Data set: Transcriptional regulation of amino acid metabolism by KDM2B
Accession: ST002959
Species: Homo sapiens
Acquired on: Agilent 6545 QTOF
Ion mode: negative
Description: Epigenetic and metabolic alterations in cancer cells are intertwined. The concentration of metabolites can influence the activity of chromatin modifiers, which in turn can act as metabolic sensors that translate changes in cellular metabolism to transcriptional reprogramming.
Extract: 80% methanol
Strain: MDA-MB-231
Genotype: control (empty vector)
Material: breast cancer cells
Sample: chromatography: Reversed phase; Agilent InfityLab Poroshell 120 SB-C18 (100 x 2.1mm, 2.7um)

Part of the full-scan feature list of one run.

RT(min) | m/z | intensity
4.15 | 259.1301 | 1.9e5
4.15 | 317.0985 | 1.3e5
4.15 | 362.1019 | 9.6e4
4.16 | 305.0446 | 6.9e4
4.17 | 276.1454 | 3.8e5
4.17 | 188.0920 | 1.1e5
4.17 | 378.0980 | 7.3e4
4.17 | 266.1161 | 6.1e4
4.17 | 232.1549 | 4.9e4
4.18 | 230.0124 | 1.1e5
4.19 | 392.1143 | 6.6e4
4.20 | 437.1682 | 1.5e5
4.21 | 231.0442 | 2.9e5
4.21 | 309.1093 | 1.9e5
4.21 | 185.0561 | 1.7e5
4.21 | 197.0559 | 8.4e4
4.22 | 258.1458 | 3.1e5
4.22 | 180.0326 | 1.3e5
4.23 | 334.0785 | 4.8e4
4.25 | 245.1141 | 3.4e5
4.25 | 225.0876 | 2.0e5
4.25 | 178.9995 | 5.6e4
4.26 | 447.2108 | 7.4e4
4.27 | 187.0603 | 6.6e4
4.27 | 489.1293 | 5.3e4
4.28 | 186.0763 | 7.3e4
4.29 | 312.0947 | 4.5e4
4.30 | 249.0626 | 8.4e4
4.31 | 237.1008 | 9.3e4
4.31 | 158.0810 | 7.3e4
4.31 | 269.1120 | 3.9e4
4.32 | 566.1246 | 3.7e4
4.37 | 176.0361 | 1.7e5
4.37 | 133.0301 | 9.6e4
4.38 | 419.1609 | 4.7e4
4.39 | 221.0929 | 1.0e5
4.39 | 352.0650 | 8.1e4
4.39 | 228.8850 | 4.3e4
4.40 | 252.0534 | 3.7e4
4.41 | 176.0242 | 1.8e5
4.41 | 236.0593 | 1.1e5
4.41 | 306.0451 | 3.9e4
4.41 | 202.0716 | 8.1e4
4.42 | 432.1082 | 3.0e5
4.42 | 511.1165 | 9.3e4
4.42 | 267.1119 | 4.9e4
4.43 | 259.0485 | 5.0e4
4.43 | 318.1092 | 4.2e4
4.47 | 219.0268 | 1.1e5
4.47 | 263.0342 | 8.6e4
4.47 | 235.0226 | 3.6e4
4.48 | 140.9926 | 6.0e4
4.49 | 491.1829 | 5.9e4
4.51 | 289.0583 | 1.1e5
4.52 | 478.2409 | 2.1e5
4.52 | 382.9385 | 2.0e5
4.52 | 317.0201 | 9.0e4
4.52 | 447.2095 | 8.5e4
4.52 | 331.1173 | 6.7e4
4.52 | 306.9916 | 6.6e4
4.52 | 440.0811 | 6.4e4
4.52 | 314.1356 | 5.6e4
4.52 | 271.0477 | 5.5e4
4.52 | 769.0176 | 5.2e4
4.52 | 198.8075 | 4.2e4
4.52 | 403.9451 | 4.2e4
4.52 | 405.9428 | 4.1e4
4.52 | 358.0924 | 3.7e4
4.52 | 206.0452 | 3.7e4
4.52 | 408.9346 | 3.7e4
4.54 | 302.1055 | 3.3e5
4.54 | 459.1956 | 2.8e5
4.54 | 342.9682 | 2.6e5
4.54 | 445.1992 | 2.6e5
4.54 | 276.0617 | 2.4e5
4.54 | 88.0389 | 2.0e5
4.54 | 318.0287 | 1.5e5
4.54 | 264.1089 | 1.5e5
4.54 | 243.1028 | 1.3e5
4.54 | 288.1069 | 8.8e4
4.54 | 471.1966 | 8.3e4
4.54 | 444.2031 | 8.1e4
4.54 | 320.1155 | 7.6e4
4.54 | 301.1086 | 7.2e4
4.54 | 226.0883 | 6.7e4
4.54 | 419.1608 | 6.7e4
4.54 | 209.0035 | 6.5e4
4.54 | 307.9993 | 6.3e4
4.54 | 294.1196 | 5.8e4
4.54 | 272.0231 | 5.5e4
4.54 | 470.1993 | 4.6e4
4.54 | 376.9502 | 4.3e4
4.54 | 490.1262 | 4.1e4
4.54 | 527.1090 | 4.1e4
4.54 | 463.2108 | 3.8e4
4.55 | 348.0614 | 1.1e5
4.55 | 280.0761 | 6.9e4
4.55 | 308.0988 | 5.6e4
4.55 | 322.0949 | 5.1e4
4.55 | 93.0064 | 4.6e4
4.55 | 290.1052 | 4.4e4
4.56 | 344.1467 | 1.3e5
4.56 | 404.9410 | 1.1e5
4.56 | 406.9380 | 1.1e5
4.56 | 464.2251 | 1.1e5
4.56 | 259.0006 | 5.5e4
4.56 | 307.0951 | 3.9e4
4.57 | 227.1031 | 1.3e5
4.57 | 92.0055 | 1.2e5
4.57 | 372.1408 | 5.3e4
4.58 | 383.0594 | 7.6e4
4.58 | 196.0344 | 4.7e4
4.59 | 116.0339 | 1.2e5
4.59 | 103.0386 | 7.3e4
4.59 | 170.8321 | 3.8e4
4.63 | 279.0841 | 7.1e4
4.64 | 102.9553 | 8.2e4
4.64 | 380.1829 | 1.5e5
4.65 | 189.0181 | 3.8e4
4.67 | 491.1827 | 1.2e5
4.68 | 161.0445 | 1.7e5
4.68 | 146.0254 | 6.2e4
4.68 | 267.0210 | 6.0e4
4.69 | 185.0561 | 1.9e5
4.69 | 357.0898 | 1.2e5
4.69 | 197.0562 | 1.0e5
4.70 | 229.1554 | 6.6e4
4.72 | 165.0205 | 1.6e5
4.73 | 233.0964 | 1.3e5
4.73 | 481.1079 | 9.8e4
4.76 | 305.0491 | 4.0e4
4.78 | 209.0277 | 4.6e4
4.78 | 206.0484 | 4.3e4
4.79 | 223.8483 | 1.8e5
4.79 | 228.8851 | 6.2e4
4.79 | 185.8742 | 5.2e4
4.80 | 176.0374 | 3.7e5
4.80 | 205.8391 | 1.4e5
4.80 | 229.8817 | 1.4e5
4.80 | 207.8360 | 1.2e5
4.80 | 432.1079 | 7.2e4
4.80 | 215.8677 | 5.6e4
4.80 | 222.8518 | 4.8e4
4.80 | 265.8587 | 4.8e4
4.82 | 231.8790 | 9.9e4
4.82 | 123.9452 | 5.0e4
4.83 | 204.0871 | 3.4e5
4.83 | 194.0348 | 2.1e5
4.83 | 177.8437 | 9.0e4
4.83 | 188.9322 | 8.0e4
4.83 | 454.6444 | 7.3e4
4.83 | 822.4024 | 5.3e4
4.83 | 267.8559 | 4.8e4
4.83 | 172.8668 | 4.6e4
4.84 | 180.8987 | 2.6e5
4.84 | 221.8510 | 1.8e5
4.84 | 102.9474 | 9.3e4
4.84 | 230.8825 | 5.3e4
4.84 | 126.8797 | 4.6e4
4.84 | 220.8547 | 4.5e4
4.84 | 138.9056 | 4.2e4
4.86 | 162.8379 | 2.6e5
4.86 | 182.8957 | 8.4e4
4.86 | 170.8697 | 7.3e4
4.87 | 305.0819 | 1.2e5
4.87 | 258.1458 | 1.1e5
4.87 | 385.2570 | 7.0e4
4.89 | 236.0928 | 1.2e5
4.90 | 192.9283 | 8.9e4
4.90 | 179.8407 | 7.8e4
4.92 | 176.0243 | 1.2e5
4.92 | 382.1009 | 1.2e5
4.92 | 209.8333 | 4.3e4
4.92 | 164.0240 | 4.2e4
4.93 | 502.2520 | 1.5e5
4.93 | 232.0643 | 4.3e4
4.94 | 160.8411 | 2.6e5
4.94 | 207.9305 | 1.2e5
4.94 | 231.0869 | 5.7e4
4.95 | 136.9085 | 1.2e5
4.95 | 390.1344 | 7.7e4
4.95 | 189.9307 | 4.2e4
4.97 | 235.9260 | 2.7e5
4.98 | 241.9206 | 8.5e4
4.98 | 519.1654 | 4.7e4
4.98 | 157.8620 | 3.9e4
4.98 | 143.0701 | 1.5e5
4.98 | 187.0603 | 1.4e5
4.98 | 185.0420 | 5.6e4
4.98 | 243.9173 | 5.5e4
4.99 | 434.2139 | 5.1e4
4.99 | 229.0720 | 4.9e4
4.99 | 275.0729 | 4.1e4
5.01 | 231.0658 | 2.2e5
5.01 | 230.0694 | 1.6e5
5.01 | 274.0768 | 4.3e4
5.02 | 292.1309 | 3.8e5
5.02 | 287.0446 | 5.1e4
5.02 | 316.1513 | 4.3e4
5.02 | 179.0169 | 4.2e4
5.03 | 261.0418 | 3.1e5
5.03 | 429.1542 | 1.8e5
5.03 | 365.1358 | 1.4e5
5.03 | 279.0208 | 1.3e5
5.03 | 507.0961 | 1.1e5
5.03 | 333.0402 | 1.0e5
5.03 | 338.9836 | 9.9e4
5.03 | 220.0294 | 7.8e4
5.03 | 190.0178 | 7.8e4
5.03 | 301.0599 | 7.6e4
5.03 | 394.0101 | 7.1e4
5.03 | 248.0412 | 6.4e4
5.03 | 497.0691 | 6.2e4
5.03 | 188.0216 | 4.8e4
5.03 | 354.5358 | 4.7e4
5.03 | 130.0496 | 4.6e4
5.03 | 443.1487 | 4.4e4
5.03 | 665.1834 | 4.3e4
5.03 | 93.0065 | 4.3e4
5.03 | 281.0177 | 4.2e4
5.03 | 142.0650 | 4.1e4
5.03 | 166.0135 | 3.8e4
5.03 | 348.0049 | 3.8e4
5.03 | 328.9550 | 3.8e4
5.04 | 221.0926 | 1.5e5
5.04 | 235.0221 | 6.4e4
5.05 | 103.0386 | 7.7e4
5.07 | 337.1043 | 5.5e4
5.07 | 171.0652 | 3.7e4
5.10 | 401.1682 | 8.0e4
5.10 | 268.0828 | 6.7e4
5.10 | 193.8147 | 4.9e4
5.11 | 201.8014 | 9.6e4
5.12 | 293.1505 | 1.4e5
5.12 | 179.8408 | 7.0e4
5.12 | 188.9322 | 5.9e4
5.12 | 228.8851 | 5.1e4
5.12 | 185.8742 | 4.1e4
5.13 | 177.8437 | 7.7e4
5.13 | 192.9282 | 7.4e4
5.13 | 249.0204 | 4.3e4
5.13 | 230.8826 | 3.9e4
5.14 | 221.8511 | 1.4e5
5.14 | 223.8483 | 1.4e5
5.14 | 229.1554 | 1.4e5
5.14 | 265.8587 | 4.0e4
5.16 | 229.8817 | 1.0e5
5.16 | 205.8391 | 9.0e4
5.18 | 145.0301 | 2.5e5
5.20 | 390.1346 | 6.5e4
5.20 | 295.0610 | 5.7e4
5.20 | 341.8929 | 4.6e4
5.21 | 249.0380 | 1.1e5
5.21 | 135.0440 | 8.8e4
5.21 | 294.0644 | 4.2e4
5.22 | 171.0111 | 1.2e5
5.22 | 345.1783 | 7.7e4
5.22 | 305.9153 | 7.7e4
5.23 | 208.0606 | 3.7e4
5.27 | 504.2140 | 6.3e4
5.27 | 267.8559 | 3.7e4
5.29 | 158.0812 | 7.2e4
5.29 | 319.0969 | 4.4e4
5.30 | 220.8549 | 3.8e4
5.31 | 227.1031 | 2.1e5
5.31 | 127.0388 | 4.3e4
5.31 | 190.0178 | 4.1e4
5.32 | 99.0438 | 9.0e4
5.32 | 197.0483 | 6.3e4
5.33 | 193.0156 | 6.5e4
5.34 | 469.1396 | 3.8e4
5.35 | 346.1627 | 4.0e4
5.37 | 99.0073 | 5.7e4
5.37 | 189.0180 | 4.9e4
5.38 | 350.8963 | 1.1e5
5.38 | 188.0377 | 6.9e4
5.38 | 142.0497 | 5.6e4
5.38 | 226.0307 | 5.5e4
5.38 | 258.0416 | 5.3e4
5.38 | 248.0244 | 4.8e4
5.39 | 302.1353 | 6.0e4
5.39 | 148.0428 | 3.8e4
5.39 | 422.1929 | 1.5e5
5.39 | 220.0644 | 1.2e5
5.39 | 206.0487 | 5.2e4
5.39 | 135.0093 | 4.3e4
5.40 | 542.2614 | 4.3e4
5.44 | 308.1347 | 4.1e4
5.45 | 291.0988 | 1.5e5
5.45 | 215.0556 | 3.7e4
5.47 | 330.1677 | 1.1e5
5.48 | 411.1894 | 1.1e5
5.49 | 93.0065 | 4.6e4
5.49 | 225.8970 | 3.7e4
5.52 | 375.1706 | 3.7e5
5.52 | 190.0498 | 5.7e4
5.52 | 132.8665 | 4.2e4
5.53 | 198.9358 | 1.2e5
5.54 | 157.0497 | 1.7e5
5.55 | 144.0653 | 2.2e5
5.57 | 260.0456 | 6.7e4
5.57 | 250.0757 | 6.5e4
5.58 | 171.0652 | 6.2e4
5.58 | 178.0335 | 6.0e4
5.58 | 388.1729 | 5.2e4
5.59 | 158.0812 | 2.8e5
5.59 | 300.9037 | 1.4e5
5.59 | 98.0597 | 1.4e5
5.59 | 265.1327 | 1.0e5
5.61 | 267.0812 | 9.5e4
5.61 | 158.9774 | 7.6e4
5.64 | 296.0822 | 1.1e5
5.64 | 284.0713 | 3.6e4
5.64 | 188.0216 | 4.4e4
5.64 | 215.0556 | 4.2e4
5.68 | 293.1506 | 4.5e4
5.68 | 130.0159 | 4.0e4
5.70 | 144.0654 | 2.1e5
5.70 | 252.0880 | 1.8e5
5.70 | 427.1249 | 4.1e4
5.73 | 500.2057 | 3.6e4
5.75 | 615.2093 | 5.5e4
5.75 | 491.6452 | 5.2e4
5.77 | 516.1767 | 4.2e4
5.77 | 179.0169 | 3.7e4
5.78 | 419.2421 | 3.9e4
5.79 | 525.1659 | 7.4e4
5.79 | 331.1409 | 3.6e4
5.81 | 274.9861 | 1.1e5
5.81 | 556.1680 | 5.4e4
5.81 | 144.0338 | 4.9e4
5.82 | 197.0426 | 2.2e5
5.82 | 235.0800 | 1.1e5
5.82 | 187.0134 | 7.4e4
5.83 | 221.8510 | 9.3e4
5.83 | 215.0921 | 4.5e4
5.84 | 383.0520 | 8.1e4
5.84 | 260.0456 | 7.7e4
5.85 | 188.0920 | 3.3e5
5.86 | 333.0920 | 2.0e5
5.89 | 215.0817 | 1.2e5
5.89 | 366.2152 | 3.7e4
5.89 | 382.5511 | 3.1e5
5.92 | 248.0417 | 5.6e4
5.93 | 245.1031 | 1.6e5
5.93 | 127.0751 | 4.6e4
5.93 | 179.0168 | 3.7e4
5.97 | 199.0716 | 5.0e4
5.97 | 220.0644 | 2.0e5
5.97 | 255.0878 | 4.3e4
5.97 | 332.1255 | 4.1e4
5.99 | 419.1608 | 5.8e4
6.00 | 525.1658 | 1.2e5
6.01 | 188.0216 | 4.7e4
6.03 | 225.0876 | 1.5e5
6.03 | 642.3214 | 1.1e5
6.03 | 187.0605 | 3.7e4
6.05 | 221.9467 | 6.8e4
6.05 | 130.0159 | 4.1e4
6.07 | 336.1567 | 2.1e5
6.07 | 422.1579 | 1.1e5
6.09 | 318.1092 | 6.0e4
6.10 | 245.1032 | 1.6e5
6.11 | 244.9849 | 3.7e4
6.12 | 169.9907 | 1.8e5
6.12 | 126.0008 | 1.2e5
6.12 | 243.0874 | 5.5e4
6.14 | 352.1620 | 4.6e4
6.16 | 293.1506 | 2.4e5
6.16 | 248.0244 | 6.6e4
6.17 | 327.1346 | 8.1e4
6.17 | 199.0716 | 3.7e4
6.19 | 356.1831 | 8.0e4
6.19 | 535.0841 | 4.3e4
6.20 | 190.0177 | 5.9e4
6.20 | 93.0065 | 5.2e4
6.22 | 145.0495 | 1.5e5
6.23 | 261.0418 | 3.0e5
6.23 | 197.0425 | 2.3e5
6.23 | 235.0801 | 1.2e5
6.23 | 187.0134 | 7.0e4
6.23 | 651.2928 | 3.1e5
6.23 | 274.9861 | 1.0e5
6.23 | 411.1278 | 7.3e4
6.27 | 201.0761 | 1.0e5
6.27 | 98.0233 | 6.9e4
6.29 | 905.4753 | 1.8e5
6.29 | 161.0445 | 6.8e4
6.30 | 419.1607 | 5.6e4
6.32 | 219.5621 | 3.2e5
6.33 | 232.0466 | 5.8e4
6.35 | 407.1933 | 2.1e5
6.35 | 248.0416 | 6.5e4
6.35 | 588.3168 | 3.7e4
6.36 | 287.1251 | 9.0e4
6.36 | 233.0428 | 4.9e4
6.39 | 164.9263 | 1.1e5
6.39 | 248.0244 | 7.3e4
6.39 | 172.0970 | 4.6e4
6.41 | 299.1173 | 6.0e4
